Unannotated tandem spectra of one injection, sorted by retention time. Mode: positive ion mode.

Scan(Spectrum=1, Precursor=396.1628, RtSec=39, MZ=[151.0588,114.0613,283.1053,152.0598], relInt=[1.000,0.270,0.262,0.061])

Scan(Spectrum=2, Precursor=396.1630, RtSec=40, MZ=[151.0588,114.0621,283.1062,152.0614], relInt=[1.000,0.240,0.227,0.067])

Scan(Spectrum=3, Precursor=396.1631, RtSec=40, MZ=[151.0593,114.0628,283.1028,152.0616,297.1138,337.1062], relInt=[1.000,0.236,0.159,0.046,0.044,0.040])

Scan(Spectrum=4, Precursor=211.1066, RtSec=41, MZ=[211.1069,165.0698,143.9934,147.0262,189.0052,130.0435,157.0167,149.0570,182.0352,169.0619], relInt=[1.000,0.212,0.058,0.048,0.044,0.038,0.038,0.036,0.034,0.032])

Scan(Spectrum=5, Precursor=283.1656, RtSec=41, MZ=[151.0582,283.1646,137.0421,169.1322,100.0802,152.0624], relInt=[1.000,0.146,0.145,0.112,0.055,0.050])

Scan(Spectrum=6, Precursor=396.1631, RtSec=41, MZ=[151.0583,378.1359,231.0514,220.1166,283.1055,202.1086,139.0369,337.1096,114.0604,152.0650,341.0181,166.0572,185.1002,137.0410,148.0977,248.0737,394.1215,129.0570], relInt=[1.000,0.323,0.254,0.241,0.222,0.132,0.122,0.122,0.120,0.103,0.068,0.064,0.064,0.062,0.060,0.056,0.056,0.053])

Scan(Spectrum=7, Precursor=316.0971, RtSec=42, MZ=[203.0471,149.0568,316.0960,213.0705,286.9911,100.0183,142.0538,205.0388,232.9829,145.9900,185.0360,116.0591,158.0258,166.0816,131.0660,215.0644,105.0325,194.9965], relInt=[1.000,0.502,0.350,0.115,0.099,0.087,0.074,0.071,0.067,0.057,0.051,0.049,0.049,0.049,0.048,0.046,0.044,0.042])

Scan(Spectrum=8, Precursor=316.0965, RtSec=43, MZ=[203.0476,149.0569,316.0971,213.0684,150.0611,204.0512,243.0415,205.0763,232.9720,270.9275,298.0039,151.0958,190.9515,274.9939,123.0530,173.0891,197.0745,139.0484], relInt=[1.000,0.962,0.740,0.439,0.274,0.152,0.119,0.114,0.114,0.079,0.076,0.070,0.068,0.065,0.062,0.062,0.062,0.057])

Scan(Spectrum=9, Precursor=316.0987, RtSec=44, MZ=[149.0585,203.0447,316.0956,213.0674,273.0023,241.0985,95.0087,150.0772,203.0009,117.0680,297.1462,229.1538,183.0664,272.9820,153.0423,214.9737,243.9418,185.0535], relInt=[1.000,0.445,0.384,0.251,0.093,0.091,0.077,0.075,0.075,0.064,0.064,0.061,0.059,0.059,0.056,0.056,0.056,0.053])

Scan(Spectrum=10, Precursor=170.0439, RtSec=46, MZ=[124.0368,170.0406,95.0091,152.0285,94.0243,125.0388,96.0373,164.9824,126.0432,108.0414,126.0996,141.0605,154.8750], relInt=[1.000,0.586,0.360,0.273,0.253,0.117,0.090,0.083,0.080,0.077,0.073,0.070,0.053])

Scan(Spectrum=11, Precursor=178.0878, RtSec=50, MZ=[114.0888,178.0858,161.0621,154.9394,125.0828,143.1047,133.0350,87.0140,75.0182,90.0315,116.0294], relInt=[1.000,0.129,0.089,0.080,0.057,0.055,0.051,0.047,0.042,0.042,0.036])

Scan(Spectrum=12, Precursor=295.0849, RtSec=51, MZ=[295.0869,123.0756,122.0658,188.0824,138.0528,98.9741,107.0514,113.0557,259.1595,213.0175,95.0402,235.0298,276.1246,154.9387,198.0585,276.0468,115.0710,116.0687], relInt=[1.000,0.321,0.136,0.124,0.101,0.081,0.072,0.072,0.072,0.061,0.058,0.058,0.055,0.052,0.052,0.052,0.049,0.049])

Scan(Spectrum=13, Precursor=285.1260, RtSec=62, MZ=[285.1277,169.1324,156.0749,100.0721,154.9423,261.0293,108.0796,206.0109,169.0904,267.1103,170.0309,283.2715,170.1281,169.0618,161.0576,101.0719], relInt=[1.000,0.234,0.067,0.064,0.056,0.056,0.053,0.053,0.042,0.037,0.034,0.034,0.031,0.030,0.028,0.027])

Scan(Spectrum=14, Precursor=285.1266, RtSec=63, MZ=[285.1255,169.1340,238.0554,101.0740,100.0705,249.1447,239.1526,171.1361,241.0944,243.0564,177.0309,248.0880,170.1287,171.0239,163.0034,249.0867,269.1030,275.0406], relInt=[1.000,0.437,0.106,0.067,0.060,0.056,0.050,0.048,0.045,0.045,0.043,0.043,0.041,0.039,0.037,0.037,0.037,0.037])

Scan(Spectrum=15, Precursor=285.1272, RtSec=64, MZ=[285.1255,169.1337,100.0711,169.0324,170.1393,252.1348,129.0548,200.0752,134.0957,273.8970,166.0549,205.0441,263.1148,130.0450,250.0874,186.0544,242.9846,268.1134], relInt=[1.000,0.535,0.106,0.049,0.049,0.046,0.044,0.044,0.040,0.040,0.038,0.038,0.035,0.034,0.034,0.031,0.031,0.030])

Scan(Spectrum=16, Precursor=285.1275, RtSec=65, MZ=[285.1270,169.1313,269.1516,169.0599,244.9007,162.0230,268.1005,239.0682,224.0177,182.0780,100.0665,129.1108,89.0535,164.9317,176.9333,283.1512,170.1355,205.0385], relInt=[1.000,0.423,0.256,0.144,0.118,0.098,0.098,0.095,0.089,0.082,0.079,0.079,0.072,0.072,0.072,0.072,0.066,0.066])

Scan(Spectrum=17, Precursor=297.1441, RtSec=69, MZ=[297.1456,117.0554,136.0615,253.1404,207.1161,126.0897,241.0191,116.0599,123.0538,137.0311,245.0520,188.0549], relInt=[1.000,0.107,0.099,0.091,0.085,0.071,0.063,0.055,0.055,0.052,0.047,0.044])

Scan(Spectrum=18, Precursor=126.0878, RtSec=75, MZ=[126.0875,98.0574,84.9535,99.0390,102.9624], relInt=[1.000,0.113,0.081,0.042,0.031])

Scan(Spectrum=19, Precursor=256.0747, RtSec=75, MZ=[112.0458,175.1227,190.0607,256.0770,148.1099,113.0489,176.1055,191.0545,213.1274,95.0256,124.0491,122.0241,142.9330,237.1202,83.0443,163.1249,231.9298,152.9688], relInt=[1.000,0.281,0.183,0.182,0.144,0.098,0.086,0.084,0.063,0.053,0.053,0.051,0.044,0.043,0.038,0.038,0.037,0.035])

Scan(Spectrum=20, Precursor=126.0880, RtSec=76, MZ=[126.0875,84.9556,102.9642,99.0404], relInt=[1.000,0.244,0.045,0.042])

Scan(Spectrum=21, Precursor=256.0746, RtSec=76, MZ=[112.0466,190.0582,175.1199,113.0403,148.1096,176.1236,162.0628,114.0655,219.1183,191.0666,237.1353,256.0722,214.9616], relInt=[1.000,0.396,0.151,0.083,0.063,0.061,0.047,0.042,0.040,0.038,0.035,0.035,0.033])

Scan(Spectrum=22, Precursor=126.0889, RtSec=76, MZ=[126.0889,99.0381,84.9547,102.9614,81.0253], relInt=[1.000,0.247,0.115,0.054,0.047])

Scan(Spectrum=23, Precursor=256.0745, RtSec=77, MZ=[112.0468,190.0606,175.1174,148.1089,238.0642,132.9599,214.9768,145.0280,127.0345,195.0020,140.0646,237.1231,210.9277,191.0641,195.9038,133.0827,238.1160], relInt=[1.000,0.374,0.166,0.136,0.078,0.067,0.067,0.063,0.058,0.056,0.054,0.052,0.050,0.041,0.041,0.037,0.037])

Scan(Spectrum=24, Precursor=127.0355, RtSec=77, MZ=[127.0372,99.0406,109.0233,119.0423,84.9534,100.0442,81.0270,84.0776,100.0180], relInt=[1.000,0.597,0.153,0.110,0.069,0.060,0.057,0.055,0.050])

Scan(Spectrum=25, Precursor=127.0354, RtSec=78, MZ=[127.0358,99.0395,84.9550,86.9881,81.0307,121.9543], relInt=[1.000,0.480,0.094,0.069,0.043,0.041])

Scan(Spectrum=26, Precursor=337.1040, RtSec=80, MZ=[337.1037,143.0121,273.0608,205.0866,144.0148,232.0681,269.0073,310.1172,172.0680,180.0575,273.1187,238.9666,248.1184,188.0705,292.9586,86.0915,89.0547], relInt=[1.000,0.102,0.042,0.041,0.039,0.038,0.036,0.034,0.033,0.030,0.030,0.028,0.028,0.027,0.027,0.025,0.025])

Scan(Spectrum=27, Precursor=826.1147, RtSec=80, MZ=[622.0294,205.0951,623.0302,188.0670,206.1031,624.0268], relInt=[1.000,0.280,0.151,0.119,0.047,0.036])

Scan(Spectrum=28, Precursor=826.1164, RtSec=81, MZ=[622.0300,205.0974,623.0320,188.0677,624.0298,540.0267,206.1001], relInt=[1.000,0.204,0.124,0.098,0.051,0.037,0.034])

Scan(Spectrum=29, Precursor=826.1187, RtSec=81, MZ=[622.0298,188.0682,623.0278,205.0962,540.0109,206.0942], relInt=[1.000,0.218,0.184,0.134,0.041,0.033])

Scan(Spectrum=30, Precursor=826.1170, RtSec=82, MZ=[622.0305,623.0316,205.0988,188.0676], relInt=[1.000,0.177,0.118,0.102])

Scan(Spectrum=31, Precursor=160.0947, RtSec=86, MZ=[76.0331,85.0599,86.0591,142.0789,77.0387,135.9474,146.9626], relInt=[1.000,0.477,0.078,0.061,0.052,0.049,0.049])

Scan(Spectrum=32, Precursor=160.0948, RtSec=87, MZ=[76.0336,85.0587,118.0819,86.0641,77.0350,145.0729,105.9301,154.0000,132.0886], relInt=[1.000,0.742,0.143,0.086,0.076,0.073,0.070,0.057,0.054])

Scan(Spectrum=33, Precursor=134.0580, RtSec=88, MZ=[134.0578,79.0508,107.0439], relInt=[1.000,0.061,0.054])

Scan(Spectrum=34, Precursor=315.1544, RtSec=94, MZ=[149.0575,214.9741,206.1131,270.1523,232.9743,274.9984,150.0571,213.1245,214.1264,120.0563,138.0513,141.0084,162.0186,214.0469,269.1493,273.0316,283.1520,313.1237], relInt=[1.000,0.111,0.089,0.089,0.081,0.077,0.069,0.056,0.054,0.050,0.048,0.046,0.046,0.044,0.044,0.044,0.040,0.040])

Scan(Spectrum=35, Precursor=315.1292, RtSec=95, MZ=[149.0578,269.1451,105.0320,232.9772,313.1373,150.0511,214.9687,250.1192,272.9166,165.1035,138.0527,132.0940,213.1173,270.9309,279.8736,196.0634,223.0764,276.0265], relInt=[1.000,0.349,0.126,0.121,0.096,0.089,0.080,0.080,0.080,0.075,0.072,0.070,0.070,0.070,0.070,0.067,0.067,0.067])

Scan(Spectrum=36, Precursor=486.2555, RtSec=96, MZ=[486.2590,129.0999,298.0584,382.9468,241.0792,336.0270,423.9733,84.0778,326.9200,412.1052,425.9747,142.9365,229.1578,370.1437,450.2450,164.9145,256.0038,241.1298], relInt=[1.000,0.312,0.131,0.118,0.111,0.093,0.090,0.086,0.086,0.083,0.083,0.080,0.080,0.080,0.080,0.076,0.073,0.069])

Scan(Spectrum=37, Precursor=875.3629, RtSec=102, MZ=[422.2149,204.0857,423.2216,584.2714,657.2420,186.0728,366.1432,219.1306,875.3619,658.2461,274.0955,211.0531,643.9960,454.1700,585.2628,404.1832,292.0999,769.8749], relInt=[1.000,0.957,0.337,0.259,0.257,0.239,0.228,0.202,0.199,0.182,0.156,0.138,0.127,0.112,0.107,0.101,0.095,0.095])

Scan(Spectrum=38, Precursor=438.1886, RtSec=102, MZ=[204.0851,274.0952,219.1361,197.0440,186.0725,366.1367,292.1035,422.2360,422.2044,205.0887,275.0970,179.0274,150.0613,185.0439,167.0297,232.0809,361.8463,196.0607], relInt=[1.000,0.614,0.454,0.335,0.321,0.255,0.234,0.172,0.157,0.151,0.151,0.145,0.142,0.136,0.128,0.125,0.107,0.104])

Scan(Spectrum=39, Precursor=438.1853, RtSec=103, MZ=[204.0885,274.0917,186.0732,219.1329,422.2116,366.1430,144.0609,275.0963,151.0388,126.0538,187.0784,127.0565,167.0369,121.0232,197.0420,196.0545,179.0395,198.0682], relInt=[1.000,0.797,0.462,0.432,0.356,0.300,0.262,0.188,0.185,0.177,0.168,0.165,0.138,0.124,0.124,0.115,0.109,0.106])

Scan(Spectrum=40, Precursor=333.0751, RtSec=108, MZ=[149.0573,201.0313,169.0028,141.0071,319.1510,288.9088,288.0884,239.1155,115.0161,244.0775], relInt=[1.000,0.542,0.448,0.104,0.053,0.036,0.034,0.032,0.031,0.030])

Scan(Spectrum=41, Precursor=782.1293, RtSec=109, MZ=[161.1058,144.0778,622.0251,162.1098,623.0385,145.0730,117.0654,228.0305,144.0517,707.9600,309.9518,525.9915,158.9161,633.9197,769.6740,699.9920,448.7882,602.9766], relInt=[1.000,0.636,0.314,0.169,0.101,0.094,0.083,0.075,0.073,0.073,0.070,0.068,0.062,0.057,0.057,0.055,0.049,0.049])

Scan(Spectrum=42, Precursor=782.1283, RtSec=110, MZ=[144.0780,161.1064,622.0226,162.1081,683.3875,688.9550,623.0251,209.9787,157.0422,542.8456,570.9609,477.9766,661.8113,756.7218,145.0811,163.0884,627.1000,398.1673], relInt=[1.000,0.782,0.235,0.167,0.147,0.113,0.074,0.064,0.056,0.056,0.056,0.054,0.054,0.054,0.051,0.051,0.051,0.049])

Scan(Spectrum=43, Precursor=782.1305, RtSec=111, MZ=[144.0796,161.1050,345.1003,622.0282,145.0790,162.1119,644.0029,648.4139,548.0185,310.1536,339.9381,468.9706,605.2545,324.1157,459.0357,548.1113,361.0762,511.7488], relInt=[1.000,0.556,0.208,0.199,0.170,0.109,0.104,0.086,0.072,0.069,0.069,0.066,0.063,0.061,0.061,0.061,0.058,0.055])

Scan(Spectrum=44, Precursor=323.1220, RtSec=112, MZ=[323.1219,306.0946,116.0672,166.0592,195.0553,201.1181,152.0349,281.1011,83.0151,165.0907,213.0935,177.0162,262.8982,304.0746,203.0681,319.0115,194.1039,203.0204], relInt=[1.000,0.231,0.052,0.048,0.045,0.042,0.040,0.040,0.037,0.037,0.037,0.035,0.035,0.034,0.032,0.032,0.031,0.031])

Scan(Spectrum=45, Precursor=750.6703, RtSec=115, MZ=[750.6733,286.1411,155.0788,373.1081,413.7293,644.9342,736.5626,657.9399,644.0073,178.0643,337.1055,745.0052,185.0637,256.0186,601.9705,653.1594,281.0990,311.0272], relInt=[1.000,0.196,0.180,0.157,0.157,0.153,0.153,0.129,0.125,0.114,0.114,0.106,0.102,0.102,0.102,0.102,0.098,0.098])

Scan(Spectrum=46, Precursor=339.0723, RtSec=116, MZ=[337.1052,163.0358,164.0691,120.0757,166.0844,223.1005,291.0847,127.0498], relInt=[1.000,0.275,0.155,0.067,0.061,0.041,0.040,0.031])

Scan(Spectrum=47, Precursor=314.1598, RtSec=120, MZ=[314.1590,149.0568,85.0231,255.0886,141.0979,150.0629,209.0783,125.0593,253.0962,312.1060,140.0790,227.9873,153.0480,253.1564,290.0409,178.0148,248.1192,136.0513], relInt=[1.000,0.765,0.174,0.174,0.095,0.083,0.079,0.062,0.062,0.061,0.052,0.052,0.050,0.047,0.047,0.041,0.041,0.039])

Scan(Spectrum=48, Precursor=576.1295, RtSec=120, MZ=[415.0807,397.0740,254.0334,416.0844,236.0208,192.0343,180.0644,210.0443,398.0781,218.0122,327.1020,417.0855,345.1122,174.0223,396.0818,255.0387,383.0746], relInt=[1.000,0.441,0.191,0.184,0.140,0.123,0.092,0.087,0.083,0.077,0.077,0.052,0.049,0.041,0.041,0.033,0.031])

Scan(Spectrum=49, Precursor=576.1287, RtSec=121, MZ=[415.0813,397.0719,254.0349,416.0844,236.0227,398.0720,327.1030,180.0662,210.0393,192.0310,218.0111,417.0873,371.0901], relInt=[1.000,0.337,0.207,0.169,0.078,0.047,0.046,0.045,0.043,0.036,0.036,0.035,0.031])

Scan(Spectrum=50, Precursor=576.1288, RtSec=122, MZ=[415.0826,397.0728,416.0854,254.0326,236.0195,180.0643,398.0763,192.0313,327.1028,415.0393,210.0402,272.0439,396.1820,228.0530], relInt=[1.000,0.365,0.176,0.080,0.075,0.059,0.051,0.049,0.046,0.045,0.042,0.039,0.036,0.035])

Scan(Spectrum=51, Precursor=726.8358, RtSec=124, MZ=[726.8302,258.1097,555.2687,326.0379,287.1452,327.1266,496.2348,718.3332,462.1697,607.5382,346.1718,634.7189,204.0917,717.8253,206.0551,345.1043,724.3380,725.0113], relInt=[1.000,0.152,0.135,0.108,0.090,0.090,0.090,0.083,0.081,0.081,0.076,0.076,0.073,0.073,0.071,0.071,0.068,0.068])

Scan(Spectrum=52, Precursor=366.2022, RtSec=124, MZ=[206.1164,322.2126,169.1309,207.1237,155.1108,180.0942,323.2222,188.1156,192.1055,86.0913,130.0422,162.1234,166.0939,215.0880,205.0795,187.0570,250.1020,347.1739], relInt=[1.000,0.604,0.226,0.115,0.111,0.103,0.089,0.072,0.063,0.062,0.057,0.055,0.055,0.050,0.048,0.046,0.046,0.046])

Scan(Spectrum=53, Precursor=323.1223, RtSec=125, MZ=[323.1225,308.0230,233.0320,261.0344,295.0157,235.0617,264.0026,226.0372,255.1283,123.0500,254.0316,232.0253,223.0115,145.0841,105.0419,105.0285,150.0545,230.0285], relInt=[1.000,0.905,0.490,0.471,0.276,0.219,0.214,0.205,0.195,0.190,0.181,0.176,0.162,0.157,0.148,0.138,0.138,0.138])

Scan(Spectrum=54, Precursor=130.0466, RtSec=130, MZ=[130.0462,84.0396,83.0557,102.0514], relInt=[1.000,0.524,0.027,0.019])

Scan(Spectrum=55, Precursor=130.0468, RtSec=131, MZ=[130.0470,84.0391,85.0400,83.0556], relInt=[1.000,0.452,0.023,0.017])

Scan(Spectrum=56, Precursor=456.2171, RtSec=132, MZ=[192.1037,175.0769,193.1075,265.1185,176.0808,130.0469,115.0718], relInt=[1.000,0.775,0.103,0.081,0.074,0.036,0.031])

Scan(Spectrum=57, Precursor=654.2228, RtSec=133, MZ=[265.1168,208.0418,390.1128,130.0458,184.0417,266.1216,113.9973,373.0867,190.0487,209.0452,248.0972,337.1068,166.0299,374.0872,166.0480,247.1069,391.1128,115.9930], relInt=[1.000,0.749,0.248,0.228,0.217,0.172,0.169,0.114,0.108,0.099,0.098,0.064,0.048,0.047,0.045,0.038,0.037,0.033])

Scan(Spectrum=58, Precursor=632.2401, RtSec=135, MZ=[243.1326,208.0398,113.9981,130.0457,390.1105,226.1071,190.0483,244.1446,184.0426,225.1228,209.0422,129.0623,391.1260,147.0723,227.1068,185.0386,374.0889,373.0861], relInt=[1.000,0.459,0.186,0.164,0.151,0.139,0.107,0.107,0.098,0.075,0.074,0.052,0.051,0.046,0.043,0.037,0.035,0.033])

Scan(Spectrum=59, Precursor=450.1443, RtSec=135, MZ=[234.0875,184.0411,390.1108,140.0420,144.0089,207.0741,217.0604,113.0323,235.0907,125.9938,208.0415,350.0821,235.1305,101.0670,185.0475,351.0767,145.0103,166.0259], relInt=[1.000,0.908,0.757,0.672,0.638,0.616,0.366,0.357,0.245,0.204,0.184,0.171,0.162,0.157,0.144,0.121,0.108,0.108])

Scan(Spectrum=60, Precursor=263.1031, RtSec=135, MZ=[175.0846,130.0482,157.0737,263.1046,221.0890,245.0911,116.0676,203.0793,158.0600,217.0988,136.0712,214.0782,129.0630,237.0880,85.0232,207.0706,166.0514,248.0871], relInt=[1.000,0.716,0.711,0.649,0.597,0.505,0.470,0.388,0.216,0.202,0.192,0.172,0.159,0.159,0.144,0.132,0.122,0.122])

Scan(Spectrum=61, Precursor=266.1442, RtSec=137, MZ=[266.1413,207.0636,85.0246,248.0909,130.0458,181.0146,263.0104,208.0674,91.0493,169.0562,249.1107,163.0036,86.0254,86.0991,102.0520,137.0764,151.0462,247.0960], relInt=[1.000,0.335,0.243,0.232,0.137,0.076,0.068,0.066,0.064,0.057,0.053,0.049,0.046,0.044,0.041,0.041,0.041,0.037])

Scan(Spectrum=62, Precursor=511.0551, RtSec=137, MZ=[335.0257,255.0632,336.0278,265.1164,266.1168,511.0509,337.0329,256.0652,267.1194,390.1160,508.6809,148.0592,190.0444,269.2319,404.0825,497.4910,126.0414,494.1555], relInt=[1.000,0.683,0.375,0.234,0.208,0.202,0.144,0.124,0.120,0.090,0.090,0.084,0.084,0.082,0.079,0.079,0.077,0.077])

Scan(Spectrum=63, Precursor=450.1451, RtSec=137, MZ=[350.0804,144.0084,207.0754,234.0865,217.0638,140.0430,390.1138,351.0827,184.0420,101.0673,235.0897,113.0311,208.0788,145.0124,171.0742,352.0775,100.0353,146.0076], relInt=[1.000,0.844,0.589,0.471,0.381,0.191,0.178,0.159,0.151,0.105,0.091,0.073,0.048,0.048,0.043,0.039,0.036,0.034])

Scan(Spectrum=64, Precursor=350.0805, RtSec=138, MZ=[144.0089,207.0749,304.0168,253.1144,242.9951,281.0007,244.9793,102.0501,267.0885,213.1228,286.1160,148.0709,174.0482,229.1577,262.9811,289.1882,106.0413,265.0311], relInt=[1.000,0.340,0.326,0.299,0.286,0.286,0.265,0.258,0.245,0.231,0.204,0.184,0.184,0.184,0.184,0.170,0.163,0.163])

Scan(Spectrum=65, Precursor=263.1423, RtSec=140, MZ=[263.1388,116.0682,120.0773,130.0463,121.0795,166.0836,114.0523,144.0650,202.1120,247.1081,147.0793,131.0295,217.1300,245.0807,221.1240,227.1393,220.1178,227.1071], relInt=[1.000,0.260,0.214,0.075,0.066,0.057,0.042,0.039,0.039,0.036,0.031,0.026,0.026,0.026,0.025,0.025,0.024,0.024])

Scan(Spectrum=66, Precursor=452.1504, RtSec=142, MZ=[452.1499,300.1660,285.1419,331.1300,152.0871,301.1695,286.1444,332.1343,299.1588,165.0964], relInt=[1.000,0.691,0.310,0.178,0.121,0.105,0.053,0.040,0.038,0.027])

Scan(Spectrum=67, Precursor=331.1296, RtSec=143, MZ=[331.1292,149.0572,154.0842,150.0589,151.0714,116.0671,120.0771,152.0853,182.0641,129.0627,299.1643,152.0661,284.1283,165.0683,168.1056,283.1656,298.1524,192.1114], relInt=[1.000,0.583,0.525,0.107,0.079,0.074,0.071,0.071,0.071,0.053,0.052,0.048,0.047,0.043,0.043,0.041,0.040,0.039])

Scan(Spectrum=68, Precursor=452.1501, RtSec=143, MZ=[452.1510,300.1656,285.1428,331.1305,152.0884,301.1691,286.1459,165.0957,332.1331,267.1302,299.1585,302.1425,257.1439], relInt=[1.000,0.725,0.335,0.267,0.140,0.087,0.050,0.032,0.031,0.029,0.027,0.025,0.023])

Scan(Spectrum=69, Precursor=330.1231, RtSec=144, MZ=[149.0595,328.2126,275.1273,209.1524,330.1215,137.0589,283.1261,85.0213,173.0926,257.1168,173.1264,150.0614,282.1183,136.9711,328.1717,138.0650,300.7148,105.0319], relInt=[1.000,0.344,0.336,0.320,0.301,0.223,0.223,0.188,0.176,0.164,0.160,0.148,0.145,0.141,0.137,0.129,0.125,0.121])

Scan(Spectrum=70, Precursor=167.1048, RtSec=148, MZ=[167.1038,149.0922,107.0803,121.0983,79.0486,150.1029,125.9821,154.0843,131.0581,93.0662,125.0538,143.9955,105.0659,91.0492,109.0605,122.1010,84.9527,79.0231], relInt=[1.000,0.625,0.504,0.199,0.123,0.102,0.101,0.072,0.065,0.056,0.048,0.043,0.041,0.037,0.037,0.036,0.032,0.031])

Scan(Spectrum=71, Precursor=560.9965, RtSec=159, MZ=[560.9969,185.1620,329.2105,213.1560,559.2760,347.2214,86.0918,555.3314,268.1704,337.1014,184.0323,270.2107,302.0963,229.1110,400.2384,505.2479,268.1265,451.1875], relInt=[1.000,0.868,0.777,0.729,0.611,0.576,0.493,0.368,0.361,0.347,0.340,0.299,0.285,0.264,0.243,0.236,0.229,0.229])

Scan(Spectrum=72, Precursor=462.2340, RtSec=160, MZ=[462.2354,286.2007,227.1254,285.0772,273.0704,85.0238,228.1298,261.0623,287.1293,235.1404,419.8826,190.0806,219.1334,369.2682,449.1201,287.2057,448.2391,283.1125], relInt=[1.000,0.547,0.082,0.044,0.044,0.040,0.030,0.028,0.028,0.027,0.026,0.026,0.024,0.024,0.024,0.023,0.022,0.021])

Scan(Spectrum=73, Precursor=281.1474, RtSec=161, MZ=[281.1449,169.0468,221.0821,279.1103,98.0923,261.0656,131.0663,95.0850,241.0331,264.1295,134.0882,120.0247,120.0787,162.0535,279.1560,151.0483,175.1575,242.0709], relInt=[1.000,0.141,0.134,0.095,0.087,0.078,0.076,0.074,0.072,0.072,0.068,0.064,0.064,0.064,0.060,0.058,0.054,0.054])

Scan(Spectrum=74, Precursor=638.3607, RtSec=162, MZ=[638.3586,632.3514,214.0841,313.1534,331.1601,543.3250,232.0932,303.1650,544.3314,632.6874,632.0192,486.3023,575.1840,571.8151,145.0579,561.3339,285.1568,613.8743], relInt=[1.000,0.227,0.189,0.182,0.181,0.169,0.157,0.130,0.105,0.105,0.099,0.090,0.086,0.083,0.079,0.075,0.074,0.070])

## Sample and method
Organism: Homo sapiens
MS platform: maXis
Study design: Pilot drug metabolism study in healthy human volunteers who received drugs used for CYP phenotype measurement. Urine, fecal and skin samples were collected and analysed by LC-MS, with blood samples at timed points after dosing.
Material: urine
Clinical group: healthy
Dataset: DrugMetabolism
Keywords: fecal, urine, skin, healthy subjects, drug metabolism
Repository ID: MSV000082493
